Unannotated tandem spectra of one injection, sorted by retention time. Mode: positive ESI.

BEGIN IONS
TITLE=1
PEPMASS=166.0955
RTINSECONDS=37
121.078 85
120.083 685
119.075 62
118.067 47
105.047 137
104.058 77
103.056 999
95.047 140
93.072 142
91.056 173
79.058 83
77.043 139
END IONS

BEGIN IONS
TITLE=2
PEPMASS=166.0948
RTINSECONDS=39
121.092 116
120.084 679
119.074 100
118.070 102
107.058 56
105.044 130
104.059 210
103.056 999
102.046 68
95.051 136
91.055 210
80.058 66
79.052 166
77.043 226
END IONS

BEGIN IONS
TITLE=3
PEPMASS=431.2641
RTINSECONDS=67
388.166 97
333.141 89
319.156 85
318.177 93
294.147 93
245.121 85
235.091 89
218.129 126
217.117 999
215.142 78
197.074 115
188.075 89
187.150 52
173.126 111
171.114 85
169.132 108
152.106 97
146.063 104
109.079 111
86.099 360
END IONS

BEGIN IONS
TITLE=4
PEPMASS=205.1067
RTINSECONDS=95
188.070 110
184.989 61
170.065 334
160.073 86
159.095 177
155.063 79
146.062 999
145.077 125
144.083 187
143.076 791
142.069 253
141.061 61
140.049 100
132.080 329
131.070 116
130.067 167
121.075 51
118.067 732
117.060 169
116.055 93
115.056 310
91.057 186
END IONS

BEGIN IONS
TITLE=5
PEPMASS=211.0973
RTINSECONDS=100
197.069 128
196.063 999
183.095 601
182.087 121
181.078 80
179.072 58
178.033 73
169.065 126
168.067 969
166.054 60
164.040 101
143.074 65
137.070 83
130.043 101
129.107 55
110.073 63
END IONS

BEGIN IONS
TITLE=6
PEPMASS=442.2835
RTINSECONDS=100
387.225 72
338.116 84
329.179 72
244.134 264
235.126 75
234.130 79
231.114 117
230.115 999
227.099 105
214.097 112
213.088 401
200.137 89
185.163 390
185.097 70
170.153 84
169.134 119
167.074 72
133.055 135
129.100 75
116.075 72
86.099 131
70.069 114
END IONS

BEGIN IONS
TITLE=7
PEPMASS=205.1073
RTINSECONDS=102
189.077 86
188.070 322
171.067 140
170.062 383
160.075 91
159.093 103
158.087 87
147.065 342
146.061 999
144.082 840
143.075 848
142.066 265
132.085 286
131.072 123
130.064 190
119.071 164
118.066 840
117.062 416
116.054 121
115.055 464
110.073 67
91.053 163
END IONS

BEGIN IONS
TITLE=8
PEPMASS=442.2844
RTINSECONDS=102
357.117 30
331.167 37
328.146 34
244.131 134
233.071 35
231.112 77
230.115 999
227.105 32
215.124 35
214.094 54
213.090 378
212.115 32
200.140 64
195.116 39
185.168 158
185.093 41
173.129 80
142.032 41
133.055 41
116.036 37
86.097 73
END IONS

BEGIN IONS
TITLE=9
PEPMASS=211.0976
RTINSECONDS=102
200.065 54
197.066 225
196.068 434
194.070 42
185.813 39
183.094 660
182.084 79
181.078 122
169.073 195
168.071 999
167.058 46
166.066 62
155.075 42
154.073 37
149.028 36
140.053 56
95.056 48
93.047 43
83.063 45
END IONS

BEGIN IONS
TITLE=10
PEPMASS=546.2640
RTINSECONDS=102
333.152 136
332.149 999
316.189 85
315.172 82
314.139 90
305.014 79
284.122 128
235.093 679
231.107 77
230.113 166
222.915 92
217.073 95
215.140 256
198.122 87
192.113 74
188.114 128
187.108 369
185.092 392
173.109 95
157.100 266
148.064 118
70.069 90
END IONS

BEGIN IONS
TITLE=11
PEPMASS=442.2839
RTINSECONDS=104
244.131 99
231.116 109
230.115 999
227.103 36
213.088 261
185.166 124
147.077 30
133.062 72
86.098 134
70.068 58
END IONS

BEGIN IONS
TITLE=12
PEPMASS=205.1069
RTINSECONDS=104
188.071 48
170.066 228
159.087 81
155.064 67
147.066 78
146.064 999
144.084 598
143.074 752
142.065 276
134.064 55
132.082 178
130.067 244
128.053 48
127.053 66
120.081 34
118.068 398
117.061 248
115.059 258
95.056 42
91.057 89
86.099 64
END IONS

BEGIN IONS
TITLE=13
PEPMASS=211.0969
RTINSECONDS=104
197.072 97
196.067 829
193.080 31
184.096 75
183.091 509
182.083 110
181.079 77
169.071 160
168.069 999
162.103 32
156.075 41
144.067 35
141.054 72
129.042 33
118.057 54
117.058 30
110.073 53
END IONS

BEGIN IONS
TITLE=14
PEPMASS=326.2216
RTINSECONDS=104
324.141 34
259.158 34
215.140 36
214.129 105
213.125 999
185.162 59
183.147 121
180.089 55
179.081 50
175.111 54
165.054 46
154.121 70
132.072 41
126.055 120
124.095 39
116.078 52
105.036 68
98.062 59
86.093 78
END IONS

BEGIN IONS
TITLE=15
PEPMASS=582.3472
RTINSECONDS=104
468.248 128
466.256 113
465.246 272
439.130 119
369.193 182
368.192 291
352.160 157
351.166 182
343.221 113
240.134 207
226.148 113
225.081 128
223.071 150
216.144 169
215.142 989
212.099 238
208.142 122
195.112 172
167.082 110
129.105 999
84.083 147
84.042 122
END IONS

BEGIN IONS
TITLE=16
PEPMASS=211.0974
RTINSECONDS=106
197.071 50
196.065 627
193.080 40
184.096 131
183.093 505
182.083 46
181.079 34
169.071 140
168.070 999
END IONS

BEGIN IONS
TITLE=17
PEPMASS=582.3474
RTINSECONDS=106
564.322 111
465.243 259
369.191 114
368.188 381
351.166 347
343.240 215
339.172 122
333.161 99
274.061 105
241.105 131
240.131 824
229.150 93
226.173 90
222.128 140
216.142 239
215.142 961
195.075 242
169.130 201
139.085 99
130.107 93
129.102 999
84.080 181
END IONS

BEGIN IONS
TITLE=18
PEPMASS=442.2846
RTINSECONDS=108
244.130 358
233.069 38
232.115 33
231.115 104
230.115 999
227.105 56
213.090 258
185.165 113
173.129 65
167.083 34
147.077 70
133.064 50
86.098 129
70.068 112
END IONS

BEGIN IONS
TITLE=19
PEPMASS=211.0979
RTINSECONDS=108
197.069 88
196.064 674
193.076 40
184.095 147
183.094 535
182.084 41
181.076 50
169.071 86
168.069 999
167.065 32
166.068 30
END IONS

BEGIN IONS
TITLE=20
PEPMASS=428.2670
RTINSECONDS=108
322.181 61
315.167 47
314.169 80
277.108 61
245.125 93
244.132 999
243.111 44
227.101 200
203.097 49
199.120 65
197.128 46
185.140 141
183.147 88
173.991 47
169.132 49
168.073 49
157.138 52
154.066 46
147.150 44
147.077 382
130.052 108
84.048 110
END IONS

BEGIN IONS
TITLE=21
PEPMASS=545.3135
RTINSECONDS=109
527.278 200
332.153 74
331.160 122
317.186 95
316.192 120
314.133 99
272.154 94
259.795 76
245.076 99
231.120 113
230.116 475
229.106 111
216.146 81
215.140 999
213.086 154
212.106 161
203.101 83
195.082 215
181.099 81
169.054 72
119.084 374
112.081 76
END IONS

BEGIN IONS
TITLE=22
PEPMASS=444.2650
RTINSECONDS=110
245.140 67
244.130 999
232.109 43
231.112 47
230.114 477
228.099 35
227.108 117
214.100 58
213.089 169
203.106 34
199.101 33
197.128 44
185.171 62
185.093 49
183.155 39
173.131 207
169.137 65
147.078 411
130.055 51
86.098 115
84.048 34
70.068 110
END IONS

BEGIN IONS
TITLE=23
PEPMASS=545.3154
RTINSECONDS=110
337.160 40
331.158 164
316.189 149
313.148 39
285.154 46
253.088 45
252.099 63
244.126 84
232.115 97
231.123 51
230.114 648
216.146 58
215.141 999
213.090 84
212.099 62
199.103 40
195.079 41
181.102 45
171.112 61
169.137 47
119.084 222
70.064 57
END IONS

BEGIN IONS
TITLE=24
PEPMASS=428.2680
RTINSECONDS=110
328.146 37
317.189 42
283.070 49
282.074 40
253.149 62
246.130 38
245.136 105
244.129 999
227.109 131
226.124 60
201.121 44
199.105 45
182.113 48
181.065 39
169.132 47
157.129 61
147.076 586
138.057 45
131.055 42
130.051 175
86.096 33
70.067 50
END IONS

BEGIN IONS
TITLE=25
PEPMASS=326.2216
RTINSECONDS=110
262.132 79
239.111 93
231.145 79
220.107 117
214.131 184
213.123 999
211.132 70
208.105 119
197.128 134
183.153 149
173.126 87
167.107 96
150.088 111
147.112 117
135.055 93
128.052 84
126.062 84
116.072 221
115.090 87
100.028 125
86.097 172
70.065 76
END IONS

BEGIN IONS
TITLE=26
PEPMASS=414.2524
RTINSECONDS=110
378.185 55
336.115 52
254.144 67
253.099 82
245.126 90
244.128 999
230.148 57
228.118 93
227.104 273
215.132 52
214.126 160
213.123 427
203.106 88
199.146 53
185.093 58
171.153 115
147.076 429
143.117 177
130.054 90
116.076 50
86.098 53
70.070 215
END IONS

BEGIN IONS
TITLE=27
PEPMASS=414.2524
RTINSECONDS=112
246.128 40
245.137 86
244.131 999
227.104 238
226.125 52
214.126 62
213.125 298
147.079 436
143.119 187
130.052 172
116.072 57
86.100 90
70.066 30
END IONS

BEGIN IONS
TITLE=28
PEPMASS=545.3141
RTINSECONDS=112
332.147 109
331.159 219
316.188 294
299.176 137
283.112 101
244.132 156
231.103 104
230.116 999
216.144 113
215.141 705
213.086 193
212.106 169
202.117 71
199.102 96
197.128 96
186.100 70
181.100 97
169.166 70
147.082 118
140.071 70
119.084 275
70.067 94
END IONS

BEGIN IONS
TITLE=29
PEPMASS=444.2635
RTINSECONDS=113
368.175 125
344.174 111
280.161 90
263.103 86
261.122 130
244.132 999
231.101 600
230.116 304
227.098 304
226.114 93
215.150 93
202.135 83
197.132 236
185.173 83
173.126 213
169.137 327
147.079 174
133.063 74
130.048 93
127.095 74
87.060 72
70.064 144
END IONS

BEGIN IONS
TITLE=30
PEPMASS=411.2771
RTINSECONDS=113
393.257 36
245.134 71
244.131 785
227.104 48
214.126 40
213.125 999
199.151 38
171.146 171
147.076 210
143.117 145
134.072 34
130.054 107
116.073 54
86.099 53
END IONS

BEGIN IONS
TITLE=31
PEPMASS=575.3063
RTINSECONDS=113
442.260 99
430.220 172
429.217 204
428.215 999
332.161 137
331.165 516
324.106 99
314.135 146
296.108 96
253.150 99
246.130 114
245.131 303
244.134 117
243.020 105
234.112 192
226.124 230
217.135 681
215.134 137
212.115 99
195.111 239
120.090 198
70.066 128
END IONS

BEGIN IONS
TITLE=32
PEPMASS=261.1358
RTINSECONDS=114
248.124 135
233.130 188
186.074 121
185.041 135
164.081 128
155.089 405
154.074 576
147.113 132
144.084 110
137.073 199
136.077 842
132.101 142
130.080 110
120.087 128
119.055 469
109.065 103
108.056 139
107.050 999
105.043 124
98.059 274
96.046 124
91.057 224
END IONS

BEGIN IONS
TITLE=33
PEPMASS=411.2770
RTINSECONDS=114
312.180 33
280.118 32
244.134 629
240.117 44
233.094 65
227.105 36
214.126 125
213.125 999
199.146 32
171.151 146
159.074 34
147.079 136
143.112 54
130.056 63
129.985 41
127.080 37
116.077 37
115.091 41
101.077 36
86.099 67
70.064 64
END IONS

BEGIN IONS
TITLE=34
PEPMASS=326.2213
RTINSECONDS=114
304.258 44
285.080 46
261.129 44
246.170 70
240.107 46
229.154 90
214.131 70
213.125 999
195.119 58
190.038 93
183.147 63
178.135 49
176.116 47
167.116 53
166.055 65
146.015 68
139.117 51
130.080 61
116.072 225
86.099 162
84.048 44
70.069 49
END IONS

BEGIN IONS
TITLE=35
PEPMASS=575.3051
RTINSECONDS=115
533.254 89
528.496 94
429.224 82
428.214 999
411.210 80
331.161 588
323.169 112
314.141 89
246.127 98
245.126 406
244.128 82
234.111 116
218.141 119
217.130 858
216.097 198
195.108 105
188.112 132
187.110 78
147.082 80
126.053 82
120.084 219
70.066 146
END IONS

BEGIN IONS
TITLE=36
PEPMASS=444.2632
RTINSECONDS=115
330.182 113
244.131 999
231.100 374
230.121 179
227.104 509
214.099 107
213.123 157
211.141 118
204.088 102
185.167 179
185.097 107
177.040 110
173.134 204
169.149 107
167.077 94
164.063 121
158.071 96
147.081 171
130.050 127
87.054 96
86.096 165
70.068 195
END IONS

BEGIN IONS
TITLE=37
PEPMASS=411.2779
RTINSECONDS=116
244.127 38
214.126 134
213.124 999
171.152 172
116.074 68
72.084 45
70.067 160
END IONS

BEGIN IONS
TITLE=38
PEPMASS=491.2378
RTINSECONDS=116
342.183 84
341.184 140
263.070 150
246.132 56
246.046 130
245.124 61
244.129 355
230.156 168
229.153 999
217.134 192
215.142 50
187.101 50
185.092 89
183.151 115
183.047 95
182.045 532
171.079 192
147.075 191
136.047 57
120.080 163
101.026 50
70.064 65
END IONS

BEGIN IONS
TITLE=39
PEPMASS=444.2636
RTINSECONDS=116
310.144 148
263.108 100
246.129 79
245.118 216
244.128 999
232.095 153
231.099 352
230.112 213
227.107 306
225.157 72
222.097 74
215.151 76
213.127 81
174.134 74
173.130 369
166.053 76
162.062 76
147.075 515
130.058 114
113.116 93
91.065 86
86.095 137
END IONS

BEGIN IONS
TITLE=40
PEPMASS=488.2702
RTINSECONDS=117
342.176 85
341.183 560
246.039 88
245.127 330
244.129 556
230.153 134
229.154 999
227.106 78
226.119 78
218.135 124
217.134 328
215.142 83
212.101 88
199.101 105
182.047 355
171.077 151
147.074 90
129.063 73
126.062 100
120.081 185
116.070 73
70.069 200
END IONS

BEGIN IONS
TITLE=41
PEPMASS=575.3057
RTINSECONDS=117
442.178 91
429.209 240
428.212 999
416.116 110
401.157 83
360.134 83
332.161 176
331.165 627
323.176 181
314.142 137
270.179 95
245.132 578
234.108 287
230.961 108
226.115 311
217.134 436
216.095 120
214.135 88
212.096 86
198.123 189
120.083 294
86.099 140
END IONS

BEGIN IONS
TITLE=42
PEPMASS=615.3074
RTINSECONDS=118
438.237 34
376.149 31
369.176 166
358.143 77
351.168 103
286.142 31
248.114 144
247.112 999
240.135 204
222.122 51
209.092 70
195.113 52
129.104 91
84.083 31
END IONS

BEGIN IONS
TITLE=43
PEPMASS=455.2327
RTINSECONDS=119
338.139 53
281.111 55
246.120 73
245.112 179
241.084 177
226.119 69
215.140 999
214.096 49
213.120 53
211.159 69
195.066 128
187.110 65
169.132 151
167.079 63
144.075 63
117.075 59
116.077 57
111.071 65
102.053 63
86.099 104
85.044 61
70.067 145
END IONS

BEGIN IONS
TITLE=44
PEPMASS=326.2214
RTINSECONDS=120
275.201 43
256.099 48
248.104 54
229.156 117
215.138 116
214.128 109
213.124 999
211.145 111
208.109 68
190.041 88
177.099 43
177.023 54
135.055 72
126.053 119
116.071 348
110.073 43
107.058 43
98.062 125
86.098 140
72.082 71
70.068 381
69.075 51
END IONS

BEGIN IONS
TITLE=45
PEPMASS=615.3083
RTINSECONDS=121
389.161 109
386.166 350
369.169 104
368.153 288
365.148 114
358.147 156
341.207 102
339.198 233
286.146 161
258.113 471
257.130 124
248.111 226
247.113 999
240.134 335
230.121 221
229.157 340
222.118 292
212.105 156
209.097 171
205.100 102
195.076 102
181.094 206
END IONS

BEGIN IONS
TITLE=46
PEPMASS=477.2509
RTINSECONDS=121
379.125 156
378.132 305
352.124 83
313.206 83
312.192 109
281.078 111
263.060 109
249.092 102
237.126 288
230.162 154
229.156 999
229.067 171
214.056 258
205.054 124
197.128 87
178.110 92
171.119 107
168.064 250
157.101 320
151.063 132
96.084 79
75.063 94
END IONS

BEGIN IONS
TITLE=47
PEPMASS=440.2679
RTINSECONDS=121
349.155 129
327.168 538
326.198 211
325.186 185
310.143 122
295.133 129
291.117 139
271.061 129
244.124 188
231.117 158
230.119 419
229.157 682
213.109 168
212.106 999
211.143 257
196.062 237
195.085 171
184.106 607
183.145 468
171.072 178
167.083 366
86.099 293
END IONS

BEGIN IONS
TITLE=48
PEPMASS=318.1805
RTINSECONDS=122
301.175 87
300.172 999
283.148 103
260.052 105
255.120 219
254.128 93
244.166 259
228.128 108
227.119 302
218.126 136
217.135 143
199.116 97
197.096 89
181.096 99
160.080 178
156.086 114
153.102 250
130.061 87
125.073 151
120.084 225
84.047 83
71.071 130
END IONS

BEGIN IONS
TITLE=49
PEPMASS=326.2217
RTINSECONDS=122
276.183 49
258.974 49
229.157 138
222.012 49
215.141 114
214.131 136
213.126 999
211.146 60
209.090 75
185.166 211
183.151 273
181.100 76
180.055 57
174.109 54
163.087 49
161.104 55
146.025 76
116.074 217
87.102 49
86.099 201
72.084 52
70.068 201
END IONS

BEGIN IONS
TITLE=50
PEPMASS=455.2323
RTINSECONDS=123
346.679 58
284.155 40
266.120 43
265.082 42
245.119 167
241.085 69
230.111 84
223.068 72
216.139 53
215.141 999
214.088 44
213.090 44
209.097 86
205.055 50
197.125 63
195.080 111
169.130 44
155.159 68
102.059 111
86.097 44
84.048 78
70.069 181
END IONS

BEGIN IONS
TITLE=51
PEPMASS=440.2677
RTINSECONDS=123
406.834 141
343.193 134
327.168 272
326.206 240
310.138 194
308.157 159
301.171 124
244.164 145
230.131 145
229.154 582
213.096 275
212.104 999
211.143 455
197.125 176
196.063 328
185.116 222
183.154 314
169.091 141
167.081 395
130.087 127
125.074 148
98.058 152
END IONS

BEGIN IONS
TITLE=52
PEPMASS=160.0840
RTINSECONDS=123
158.047 402
132.065 414
130.072 487
118.077 244
117.056 999
95.050 402
91.060 402
END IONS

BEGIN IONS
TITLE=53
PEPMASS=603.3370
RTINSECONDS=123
587.328 35
505.233 40
504.252 77
489.226 41
407.193 110
360.194 131
326.164 42
261.127 115
245.135 148
244.131 999
233.130 184
227.105 115
213.121 37
209.079 34
198.133 40
197.130 190
195.120 37
170.137 38
169.134 142
147.080 116
136.078 76
130.057 38
END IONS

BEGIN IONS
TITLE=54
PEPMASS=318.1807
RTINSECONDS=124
301.170 209
300.172 999
255.122 96
254.125 144
244.171 109
227.121 383
217.138 66
199.127 89
188.071 94
182.075 106
181.099 85
157.063 70
153.106 189
147.115 119
130.070 151
129.105 89
125.074 94
121.089 167
120.083 176
108.063 66
84.082 149
70.067 89
END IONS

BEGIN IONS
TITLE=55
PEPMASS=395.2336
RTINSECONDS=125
363.184 211
322.177 108
314.184 101
266.129 999
249.109 153
248.125 117
246.120 103
245.119 126
225.134 108
217.119 380
208.111 90
199.110 115
198.132 92
181.103 156
176.080 87
164.073 82
156.098 144
155.094 698
123.059 186
120.081 110
110.073 791
70.064 213
END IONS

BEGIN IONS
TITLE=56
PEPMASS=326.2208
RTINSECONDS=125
276.165 256
229.154 278
227.104 136
226.119 185
215.140 179
214.121 120
213.126 731
209.097 314
208.107 216
207.102 163
185.167 351
183.149 999
181.099 274
180.115 126
151.074 105
147.105 244
146.026 318
130.058 225
116.073 919
86.097 207
83.063 102
70.069 225
END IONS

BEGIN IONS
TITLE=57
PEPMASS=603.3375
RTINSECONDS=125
504.245 61
407.191 80
360.194 62
261.127 78
245.135 132
244.131 999
233.130 63
227.105 37
197.131 228
170.139 53
169.135 213
147.082 120
136.078 61
END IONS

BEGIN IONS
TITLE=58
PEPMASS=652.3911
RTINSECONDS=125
635.356 66
634.362 86
427.256 65
340.208 35
339.204 181
322.178 124
321.190 51
316.182 35
315.177 169
314.173 999
296.164 43
276.175 84
226.121 75
218.120 51
217.120 380
209.096 34
208.109 143
207.099 49
198.124 42
181.095 34
180.111 35
126.057 31
END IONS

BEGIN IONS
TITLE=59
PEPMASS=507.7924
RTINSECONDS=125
474.198 168
473.229 261
446.217 130
363.174 182
346.157 250
345.176 285
337.695 190
315.163 141
314.176 442
302.161 149
279.139 193
266.128 290
246.121 130
235.125 163
217.123 999
208.112 155
191.080 255
183.156 122
181.100 149
180.118 198
155.088 258
110.074 337
END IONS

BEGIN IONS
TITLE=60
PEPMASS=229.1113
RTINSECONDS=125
227.087 91
208.115 104
200.093 68
199.084 91
186.022 65
185.067 88
184.066 107
182.101 176
181.095 999
167.092 78
143.075 72
125.071 208
END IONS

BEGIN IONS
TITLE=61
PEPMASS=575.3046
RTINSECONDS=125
430.226 156
429.214 315
428.216 999
332.159 216
331.160 354
328.163 145
315.146 184
314.145 174
245.129 496
237.125 145
231.120 188
230.115 397
226.123 570
217.136 794
216.137 262
215.132 251
198.127 234
189.060 149
167.101 145
157.066 234
120.088 188
70.069 145
END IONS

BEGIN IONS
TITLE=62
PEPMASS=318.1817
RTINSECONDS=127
301.177 282
300.172 999
255.114 200
245.132 118
244.166 842
228.133 149
227.120 556
217.134 221
210.060 140
209.122 106
181.101 306
166.058 99
154.107 96
153.108 236
152.087 113
130.072 414
125.074 214
120.082 274
119.077 101
102.095 205
98.060 120
84.081 277
END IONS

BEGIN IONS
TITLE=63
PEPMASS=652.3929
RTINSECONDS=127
635.358 40
634.359 117
427.260 47
419.232 49
391.232 42
340.204 38
339.204 264
323.182 33
322.180 161
321.195 130
315.173 126
314.174 999
276.170 86
226.122 67
217.120 508
211.146 67
209.097 56
208.109 167
207.102 42
195.113 37
181.102 35
180.116 61
END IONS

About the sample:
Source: Pseudomonas aeruginosa
Instrument: microTOF LC
Sample: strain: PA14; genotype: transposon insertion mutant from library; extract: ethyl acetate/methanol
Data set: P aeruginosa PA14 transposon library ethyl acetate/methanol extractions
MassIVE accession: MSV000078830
